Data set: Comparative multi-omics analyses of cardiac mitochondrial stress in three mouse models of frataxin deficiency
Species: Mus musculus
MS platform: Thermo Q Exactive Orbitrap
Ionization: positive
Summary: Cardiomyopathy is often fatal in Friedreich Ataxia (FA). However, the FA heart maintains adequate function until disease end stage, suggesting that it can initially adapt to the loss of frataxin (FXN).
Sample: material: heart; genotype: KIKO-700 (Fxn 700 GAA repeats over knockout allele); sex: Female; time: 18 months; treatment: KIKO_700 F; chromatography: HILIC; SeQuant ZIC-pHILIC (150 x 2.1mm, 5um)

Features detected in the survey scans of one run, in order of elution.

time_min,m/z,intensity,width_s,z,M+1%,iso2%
10.38,213.142,1.9e5,78,-,-,-
10.38,189.031,1.5e5,23,-,-,-
10.38,322.107,1.3e5,9,-,-,-
10.38,131.163,9.8e4,11,-,-,-
10.38,127.050,8.3e4,21,-,-,-
10.40,349.118,2.0e5,7,-,-,-
10.40,314.032,1.5e5,11,-,-,-
10.40,947.131,1.1e5,8,-,-,-
10.40,754.093,1.1e5,14,-,-,-
10.40,759.609,4.6e4,7,-,-,-
10.42,168.048,2.9e5,16,-,-,-
10.42,251.049,2.6e5,9,-,-,-
10.42,330.010,2.4e5,25,-,-,-
10.42,199.119,1.6e5,17,-,-,-
10.42,270.010,1.3e5,12,-,-,-
10.42,345.078,1.2e5,8,-,-,-
10.42,387.036,1.2e5,10,-,-,-
10.44,877.112,3.2e5,12,-,-,-
10.44,505.058,2.1e5,11,-,-,-
10.44,698.100,2.0e5,7,-,-,-
10.44,645.104,2.0e5,6,-,-,-
10.44,144.048,1.9e5,6,-,-,-
10.44,239.081,1.5e5,11,-,-,-
10.44,234.097,1.5e5,11,-,-,-
10.44,252.108,1.4e5,9,-,-,-
10.44,114.055,1.0e5,11,-,-,-
10.44,705.614,6.8e4,8,-,-,-
10.46,246.022,3.6e5,26,-,-,-
10.46,149.038,3.3e5,15,-,-,-
10.46,128.013,1.8e5,14,-,-,-
10.46,215.066,1.8e5,6,-,-,-
10.46,233.113,1.7e5,14,-,-,-
10.46,389.345,1.5e5,83,-,-,-
10.46,110.060,1.5e5,14,-,-,-
10.46,179.064,1.5e5,8,-,-,-
10.46,292.139,8.4e4,11,-,-,-
10.48,130.056,3.2e5,15,-,-,-
10.48,630.074,2.2e5,8,-,-,-
10.48,810.133,2.2e5,21,-,-,-
10.48,697.102,2.0e5,13,-,-,-
10.48,130.022,1.6e5,16,-,-,-
10.48,255.028,1.4e5,5,-,-,-
10.48,120.056,8.3e4,25,-,-,-
10.48,190.119,7.3e4,9,-,-,-
10.48,385.093,6.3e4,17,-,-,-
10.48,75.031,4.6e4,14,-,-,-
10.50,895.135,1.8e5,11,-,-,-
10.50,144.046,1.8e5,16,-,-,-
10.50,139.050,1.6e5,44,-,-,-
10.50,894.137,1.6e5,8,-,-,-
10.50,879.109,1.4e5,9,-,-,-
10.50,83.454,3.7e4,11,-,-,-
10.52,447.347,2.1e5,8,-,-,-
10.52,273.094,1.6e5,9,-,-,-
10.52,644.109,7.2e4,13,-,-,-
10.52,71.902,6.3e4,6,-,-,-
10.52,85.052,4.7e4,13,-,-,-
10.54,126.009,3.1e5,6,-,-,-
10.54,126.058,2.6e5,13,-,-,-
10.54,959.671,1.5e5,9,-,-,-
10.54,125.997,1.5e5,18,-,-,-
10.54,229.228,1.4e5,9,-,-,-
10.54,112.039,1.1e5,20,-,-,-
10.56,216.063,2.9e5,14,-,-,-
10.56,111.055,2.5e5,482,-,-,-
10.56,126.040,2.4e5,19,-,-,-
10.56,260.135,1.8e5,13,-,-,-
10.56,240.054,8.0e4,7,-,-,-
10.56,446.187,6.7e4,14,-,-,-
10.58,773.152,3.4e5,14,-,-,-
10.58,898.166,3.1e5,15,-,-,-
10.58,147.093,2.9e5,11,-,-,-
10.58,543.175,2.7e5,8,-,-,-
10.58,310.038,1.4e5,8,-,-,-
10.58,793.205,1.3e5,9,-,-,-
10.58,128.107,1.3e5,53,-,-,-
10.58,648.063,5.9e4,13,-,-,-
10.60,147.090,2.5e5,9,-,-,-
10.60,147.115,1.9e5,9,-,-,-
10.60,87.044,1.6e5,16,-,-,-
10.60,126.047,1.5e5,13,-,-,-
10.60,668.189,1.3e5,14,-,-,-
10.60,149.076,5.3e4,8,-,-,-
10.62,86.060,2.9e5,25,-,-,-
10.62,146.166,1.4e5,22,-,-,-
10.62,186.185,1.1e5,6,-,-,-
10.62,190.050,1.1e5,12,-,-,-
10.62,120.081,9.3e4,8,-,-,-
10.62,283.096,4.8e4,13,-,-,-
10.64,138.066,2.0e5,30,-,-,-
10.64,174.128,1.5e5,29,-,-,-
10.64,154.134,1.5e5,12,-,-,-
10.66,359.192,1.4e5,11,-,-,-
10.66,274.092,1.2e5,13,-,-,-
10.66,228.232,1.2e5,37,-,-,-
10.66,279.093,1.1e5,32,-,-,-
10.66,106.086,1.0e5,35,-,-,-
10.66,80.049,9.3e4,31,-,-,-
10.66,310.114,8.9e4,17,-,-,-
10.66,152.082,8.2e4,415,-,-,-
10.66,166.098,7.0e4,21,-,-,-
10.66,759.222,6.8e4,9,-,-,-
10.68,574.095,1.1e5,11,-,-,-
10.68,184.097,1.1e5,16,-,-,-
10.68,97.076,8.2e4,418,-,-,-
10.68,358.197,7.6e4,14,-,-,-
10.68,241.227,6.7e4,30,-,-,-
10.68,229.067,5.1e4,10,-,-,-
10.68,610.184,5.0e4,12,-,-,-
10.70,203.114,1.9e5,16,-,-,-
10.70,114.071,1.5e5,8,-,-,-
10.70,544.103,1.2e5,8,-,-,-
10.70,114.062,1.1e5,7,-,-,-
10.70,392.288,1.0e5,72,-,-,-
10.70,147.099,8.6e4,13,-,-,-
10.70,775.073,7.6e4,7,-,-,-
10.70,435.053,6.6e4,13,-,-,-
10.70,525.044,6.1e4,7,-,-,-
10.70,774.078,5.9e4,6,-,-,-
10.70,294.073,5.6e4,7,-,-,-
10.72,201.054,2.0e5,9,-,-,-
10.72,794.130,1.2e5,10,-,-,-
10.72,419.088,1.0e5,6,-,-,-
10.72,294.060,8.0e4,10,-,-,-
10.72,177.066,5.9e4,12,-,-,-
10.72,633.120,5.8e4,5,-,-,-
10.72,345.139,5.4e4,11,-,-,-
10.74,914.146,3.7e5,6,1,29,-
10.74,225.054,1.4e5,10,-,-,-
10.74,508.105,1.3e5,6,-,-,-
10.74,258.075,1.2e5,9,-,-,-
10.74,180.045,1.2e5,23,-,-,-
10.74,200.023,9.4e4,26,-,-,-
10.74,132.081,8.5e4,16,-,-,-
10.74,223.058,8.2e4,30,-,-,-
10.74,183.087,7.3e4,9,-,-,-
10.74,291.155,6.4e4,7,-,-,-
10.74,119.059,6.4e4,17,-,-,-
10.74,115.050,6.1e4,24,-,-,-
10.74,185.092,5.9e4,23,-,-,-
10.74,333.086,5.4e4,16,-,-,-
10.74,164.143,5.2e4,18,-,-,-
10.74,142.061,4.6e4,18,-,-,-
10.74,124.024,4.5e4,15,-,-,-
10.76,291.119,3.6e5,16,1,17,-
10.76,273.108,1.9e5,15,-,-,-
10.76,187.071,1.5e5,11,-,-,-
10.76,367.121,1.3e5,12,-,-,-
10.76,160.133,1.2e5,29,-,-,-
10.76,170.058,1.2e5,17,-,-,-
10.76,247.129,1.2e5,10,-,-,-
10.76,304.150,1.1e5,13,-,-,-
10.76,936.127,1.0e5,7,-,-,-
10.76,195.032,1.0e5,23,-,-,-
10.76,231.109,9.0e4,9,-,-,-
10.76,382.172,8.4e4,9,-,-,-
10.76,248.170,7.9e4,24,-,-,-
10.76,215.223,7.8e4,21,-,-,-
10.76,158.165,7.4e4,18,-,-,-
10.76,166.052,6.3e4,12,-,-,-
10.76,149.023,6.3e4,24,-,-,-
10.76,536.166,5.4e4,21,-,-,-
10.76,343.165,4.1e4,7,-,-,-
10.78,194.118,2.1e5,416,-,-,-
10.78,358.164,1.4e5,15,-,-,-
10.78,114.062,1.4e5,15,-,-,-
10.78,132.072,1.1e5,18,-,-,-
10.78,122.077,8.1e4,21,-,-,-
10.78,169.986,7.9e4,15,-,-,-
10.78,208.075,7.8e4,24,-,-,-
10.78,410.188,6.5e4,6,-,-,-
10.78,304.096,6.2e4,9,-,-,-
10.78,117.102,5.5e4,26,-,-,-
10.78,225.087,5.1e4,10,-,-,-
10.78,186.088,5.1e4,13,-,-,-
10.78,684.202,5.0e4,33,-,-,-
10.78,185.021,4.2e4,9,-,-,-
10.78,318.130,3.7e4,9,-,-,-
10.78,150.058,3.6e4,11,-,-,-
10.80,349.117,2.4e5,20,-,-,-
10.80,811.113,2.1e5,12,1,24,-
10.80,170.092,1.0e5,24,-,-,-
10.80,132.072,7.9e4,9,-,-,-
10.80,333.177,7.7e4,9,-,-,-
10.80,245.161,6.0e4,9,-,-,-
10.80,141.102,5.9e4,9,-,-,-
10.80,234.097,5.6e4,33,-,-,-
10.80,112.087,5.5e4,22,-,-,-
10.80,190.026,4.8e4,10,-,-,-
10.80,156.102,4.4e4,6,-,-,-
10.80,220.040,3.8e4,12,-,-,-
10.80,329.005,3.3e4,9,-,-,-
10.82,258.110,3.4e5,18,-,-,-
10.82,116.034,3.2e5,11,-,-,-
10.82,164.128,2.0e5,27,-,-,-
10.82,73.901,1.7e5,11,-,-,-
10.82,114.070,1.5e5,21,-,-,-
10.82,219.098,1.4e5,12,-,-,-
10.82,204.134,1.2e5,15,-,-,-
10.82,157.061,1.0e5,11,-,-,-
